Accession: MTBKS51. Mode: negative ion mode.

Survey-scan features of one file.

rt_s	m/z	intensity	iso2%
1041	700.479	2.3e1	-
1041	753.555	8.1e0	-
1041	691.534	2.4e1	-
1041	150.889	2.0e1	-
1041	114.933	1.1e1	-
1041	180.841	9.4e0	-
1042	683.502	3.2e1	-
1042	727.479	9.1e0	-
1042	723.553	1.8e1	-
1042	917.647	1.3e1	-
1042	312.835	8.1e0	-
1043	925.209	3.0e1	-
1043	915.679	1.5e1	-
1043	466.337	2.2e1	-
1043	339.195	1.4e1	-
1044	463.230	4.1e0	-
1044	698.518	3.6e1	-
1044	264.167	7.1e0	-
1044	918.673	7.1e0	-
1045	572.420	2.5e1	-
1045	132.900	2.2e1	-
1045	483.341	6.1e0	-
1046	1119.800	1.2e1	-
1046	789.193	1.0e1	-
1046	222.838	1.8e1	-
1046	505.328	1.7e1	-
1047	919.720	9.1e0	-
1047	114.936	1.5e1	-
1047	182.995	1.1e1	-
1047	735.147	5.1e0	-
1048	236.815	2.6e1	-
1048	807.626	1.8e1	-
1048	368.968	1.2e1	-
1048	714.488	8.9e0	-
1048	265.144	8.8e0	-
1048	150.886	2.2e1	-
1048	707.448	1.7e1	-
1049	713.155	1.9e1	-
1049	132.865	1.4e1	-
1049	760.611	9.1e0	-
1049	483.334	6.1e0	-
1049	201.857	3.2e1	-
1049	263.159	2.7e1	-
1049	168.994	7.1e0	-
1050	325.181	2.6e1	-
1050	711.511	1.8e1	-
1050	407.259	1.4e1	-
1050	120.893	1.2e1	-
1050	197.856	1.2e1	-
1050	452.336	1.7e1	-
1050	102.930	1.5e1	-
1051	1001.224	8.1e0	-
1051	885.651	2.4e1	-
1051	901.673	1.5e1	-
1052	184.862	2.4e1	-
1052	901.655	1.4e1	-
1052	178.838	1.0e1	-
1052	917.657	2.2e1	-
1052	220.818	1.9e1	-
1052	916.662	1.8e1	-
1053	637.155	1.3e1	-
1053	395.246	1.0e1	-
1053	698.483	1.6e1	-
1054	695.534	3.5e1	-
1054	713.502	2.3e1	-
1054	118.930	8.8e0	-
1054	918.659	1.2e1	-
1055	916.649	1.8e1	-
1055	808.603	1.1e1	-
1055	1352.021	5.1e0	-
1055	451.323	3.2e1	-
1055	221.797	2.8e1	-
1055	709.537	1.7e1	-
1056	201.856	2.3e1	-
1056	145.921	1.5e1	-
1056	339.192	1.4e1	-
1056	264.167	1.0e1	-
1056	222.837	1.9e1	-
1056	700.481	1.4e1	-
1056	795.579	8.1e0	-
1057	473.263	1.6e1	-
1057	127.896	1.4e1	-
1057	919.681	1.1e1	-
1057	132.926	1.6e1	-
1057	229.900	9.1e0	-
1058	466.342	1.7e1	-
1058	293.170	1.1e1	-
1058	797.561	6.1e0	-
1059	763.559	1.9e1	-
1059	713.161	1.8e1	-
1059	136.857	1.2e1	-
1059	249.147	5.1e0	-
1060	691.519	2.6e1	-
1060	486.282	1.3e1	-
1060	474.257	5.1e0	-
1060	437.326	1.1e1	-
1061	901.665	1.6e1	-
1061	182.985	1.2e1	-
1061	482.333	1.2e1	-
1061	197.854	1.1e1	-
1062	915.654	2.5e1	-
1062	160.915	1.0e1	-
1062	125.927	3.4e1	-
1062	670.499	1.5e1	-
1062	326.896	5.4e0	-
1063	339.192	1.7e1	-
1063	764.532	1.2e1	-
1063	135.894	3.4e1	-
1063	695.534	2.3e1	-
1063	692.529	1.0e1	-
1063	738.574	1.0e1	-
1064	667.510	1.9e1	-
1064	486.276	1.8e1	-
1064	765.590	1.1e1	-
1064	137.887	1.0e1	-
1064	572.422	2.0e1	-
1064	737.587	1.9e1	-
1064	700.469	1.5e1	-
1064	684.525	1.3e1	-
1064	637.150	8.8e0	-
1064	119.899	5.1e0	-
1065	683.491	2.8e1	-
1065	132.915	1.8e1	-
1065	613.410	2.7e1	-
1066	437.332	1.3e1	-
1066	714.190	1.2e1	-
1067	125.898	2.8e1	-
1067	225.794	1.4e1	-
1067	724.568	1.4e1	-
1067	197.849	9.1e0	-
1067	903.648	9.0e0	-
1068	806.619	2.9e1	-
1074	122.895	3.3e1	-
1074	124.885	1.7e1	-
1074	273.818	3.1e1	-
1074	187.853	3.1e1	-
1075	209.830	2.7e1	-
1075	289.790	3.6e1	-
1075	112.984	3.2e1	-
1076	498.686	2.2e1	-
1076	101.937	1.8e1	-
1076	367.758	1.4e1	-
1076	661.595	2.3e1	-
1076	184.869	1.9e1	-
1077	613.676	2.7e1	-
1077	772.541	1.9e1	-
1077	324.756	3.1e1	-
1077	391.781	2.9e1	-
1077	701.585	2.3e1	-
1077	459.736	2.2e1	-
1077	467.770	2.1e1	-
1077	479.694	1.6e1	-
1077	132.867	1.2e1	-
1078	408.776	3.2e1	-
1078	792.519	2.1e1	-
1078	255.832	1.9e1	-
1078	537.701	3.3e1	-
1078	347.792	2.9e1	-
1078	556.684	2.4e1	-
1079	129.879	2.5e1	-
1079	804.540	2.2e1	-
1079	755.556	3.0e1	-
1080	171.869	1.7e1	-
1080	790.531	1.5e1	-
1080	317.786	1.2e1	-
1080	457.723	1.1e1	-
1080	492.709	2.7e1	-
1080	641.623	2.2e1	-
1080	376.788	2.2e1	-
1080	398.756	1.5e1	-
1080	410.746	1.3e1	-
1081	172.869	3.0e1	-
1081	683.616	3.0e1	-
1081	515.684	2.5e1	-
1081	578.688	1.7e1	-
1081	164.849	1.2e1	-
1081	496.700	2.6e1	-
1081	290.800	2.1e1	-
1081	260.863	2.0e1	-
1081	346.780	1.7e1	-
1082	673.632	2.6e1	-
1082	661.611	1.7e1	-
1082	215.865	1.7e1	-
1082	372.783	1.6e1	-
1082	500.727	1.4e1	-
1082	726.577	2.9e1	-
1082	378.769	2.0e1	-
1083	742.546	1.7e1	-
1083	497.697	1.3e1	-
1083	135.908	1.2e1	-
1083	130.886	9.5e0	-
1083	627.628	9.1e0	-
1083	362.788	2.0e1	-
1084	568.685	3.1e1	-
1084	755.561	1.8e1	-
1084	104.926	1.1e1	-
1084	831.505	1.1e1	-
1084	554.711	3.4e1	-
1085	687.629	2.1e1	-
1085	574.692	1.8e1	-
1085	722.610	1.5e1	-
1085	163.839	1.1e1	-
1085	642.625	2.5e1	-
1085	650.630	2.0e1	-
1085	305.854	1.7e1	-
1085	451.717	1.6e1	-
1085	208.831	1.2e1	-
1085	230.866	1.1e1	-
1085	105.933	1.0e1	-
1086	615.689	3.1e1	-
1086	537.700	2.3e1	-
1086	712.584	1.5e1	-
1086	625.654	1.4e1	-
1086	186.877	1.4e1	-
1086	609.648	1.8e1	-
1086	100.951	1.7e1	-
1086	129.882	1.6e1	-
1087	364.790	3.1e1	-
1087	379.780	2.9e1	-
1087	626.650	1.1e1	-
1087	532.700	9.2e0	-
1087	769.531	7.1e0	-
1087	336.796	1.7e1	-
1087	378.786	1.4e1	-
1087	422.764	1.3e1	-
1087	634.608	9.1e0	-
1087	207.927	8.4e0	-
1088	152.894	2.3e1	-
1088	681.641	1.5e1	-
1088	759.569	1.2e1	-
1088	132.867	8.1e0	-
1088	539.702	2.0e1	-
1088	136.909	1.9e1	-
1088	171.873	1.8e1	-
1088	162.930	9.1e0	-
1089	457.753	1.5e1	-
1089	101.942	9.1e0	-
1089	614.674	8.4e0	-
1089	525.713	2.7e1	-
1089	180.900	2.0e1	-
1089	730.576	1.6e1	-
1090	116.931	1.7e1	-
1090	363.785	1.3e1	-
1090	621.590	8.1e0	-
1091	152.892	2.8e1	-
1091	129.879	1.7e1	-
1091	191.928	1.2e1	-
1091	305.857	1.2e1	-
1091	105.930	9.8e0	-
1091	496.707	2.1e1	-
1091	435.709	1.4e1	-
1091	787.524	4.1e0	-
1092	145.926	2.8e1	-
1092	658.637	1.4e1	-
1092	685.595	9.1e0	-
1092	759.579	8.1e0	-
1092	615.700	2.2e1	-
1093	116.926	2.0e1	-
1093	134.986	1.0e1	-
1093	557.655	7.1e0	-
1093	142.944	4.1e0	-
1093	541.709	1.8e1	-
1093	175.849	6.2e0	-
1093	542.702	5.1e0	-
1093	649.633	4.1e0	-
1094	421.779	1.0e1	-
1094	656.703	8.1e0	-
1095	130.890	8.9e0	-
1095	375.788	8.2e0	-
1095	726.608	7.5e0	-
1095	583.674	7.1e0	-
1095	408.783	1.1e1	-
1095	158.890	5.1e0	-
1096	162.982	8.7e0	-
1096	638.637	8.1e0	-
1096	605.662	6.1e0	-
1097	130.883	6.1e0	-
1097	636.686	6.1e0	-
1097	188.932	5.1e0	-
1097	712.634	4.1e0	-
1097	134.984	1.2e1	-
1097	105.934	1.0e1	-
1097	180.896	8.3e0	-
1098	174.873	3.0e1	-
1098	492.718	1.0e1	-
1099	129.884	1.1e1	-
1099	572.700	1.0e1	-
1099	178.979	7.1e0	-
1099	519.744	3.0e0	-
1099	352.846	2.2e1	-
1099	171.873	8.0e0	-
1100	101.936	1.1e1	-
1100	388.793	7.1e0	-
1100	262.852	3.0e1	-
1100	218.867	2.9e1	-
1100	162.890	1.5e1	-
1100	195.913	5.1e0	-
1100	582.690	5.1e0	-
1101	234.906	7.1e0	-
1101	145.927	2.0e1	-
1101	150.917	1.1e1	-
1101	159.884	7.5e0	-
1101	387.779	6.1e0	-
1101	172.863	5.1e0	-
1102	134.866	4.1e0	-
1102	472.733	3.0e0	-
1103	422.749	1.0e1	-
1103	128.928	4.6e0	-
1103	555.694	3.8e0	-
1103	174.879	2.0e1	-
1103	176.856	7.1e0	-
1103	230.865	4.1e0	-
1103	271.835	3.0e0	-
1104	378.772	5.1e0	-
1104	183.012	2.4e1	-
1104	335.779	7.1e0	-
1105	158.888	5.8e0	-
1105	160.899	9.1e0	-
1106	173.871	3.3e1	-
1106	162.975	1.5e1	-
1106	156.889	9.1e0	-
1106	101.942	4.8e0	-
1107	615.692	6.1e0	-
1107	263.864	2.7e1	-
1107	558.708	4.1e0	-
1107	268.815	3.0e0	-
1108	118.991	1.0e1	-
1108	146.883	6.3e0	-
1108	136.910	5.1e0	-
1108	233.905	3.0e0	-
1108	342.766	4.1e0	-
1108	118.940	3.7e0	-
1108	114.948	3.2e0	-
1108	760.584	3.0e0	-
1108	611.635	3.0e0	-
1108	126.925	2.0e0	-
1108	398.764	2.0e0	-
1109	178.976	1.0e1	-
1109	406.770	3.0e0	-
1109	233.905	3.0e0	-
1110	218.867	2.0e1	-
1110	100.933	7.1e0	-
1110	175.864	4.1e0	-
1110	662.599	2.0e0	-
1110	174.880	1.2e1	-
1110	206.915	6.1e0	-
1111	158.890	6.1e0	-
1111	554.692	5.1e0	-
1111	188.854	2.0e0	-
1111	105.933	1.0e1	-
1111	160.892	8.1e0	-
1111	408.776	7.1e0	-
1112	206.971	1.7e1	-
1112	509.746	4.1e0	-
1112	580.641	4.1e0	-
1113	262.854	2.2e1	-
1113	363.792	5.1e0	-
1113	170.864	3.0e0	-
1114	305.858	6.1e0	-
1114	741.557	2.0e0	-
1114	629.645	2.0e0	-
1115	146.936	2.6e1	-
1115	424.804	9.4e0	-
1115	117.941	5.1e0	-
1115	173.867	3.0e1	-
1115	307.848	2.7e1	-
1115	134.986	1.1e1	-
1115	451.762	5.1e0	-
1116	138.010	4.1e0	-
1116	103.915	9.4e0	-
1116	573.715	3.0e0	-
1117	408.768	8.0e0	-
1117	136.904	6.8e0	-
1117	270.864	4.1e0	-
1117	469.764	9.1e0	-
1117	260.847	6.1e0	-
1118	270.833	4.1e0	-
1118	174.871	1.6e1	-
1119	134.872	6.1e0	-
1119	537.693	4.1e0	-
1119	144.931	4.1e0	-
1119	229.012	5.1e0	-
1120	210.946	6.1e0	-
1120	187.896	2.0e0	-
1120	789.542	2.0e0	-
1121	146.893	8.1e0	-
1121	216.821	5.1e0	-
1121	173.871	3.1e1	-
1121	440.809	5.1e0	-
1121	128.924	4.1e0	-
1121	191.915	3.0e0	-
1122	144.966	2.0e0	-
1122	180.899	8.9e0	-
1122	150.910	6.1e0	-
1123	162.981	1.6e1	-
1123	118.991	1.4e1	-
1123	132.864	8.1e0	-
1123	146.933	2.2e1	-
1124	100.935	7.1e0	-
1124	174.953	3.0e0	-
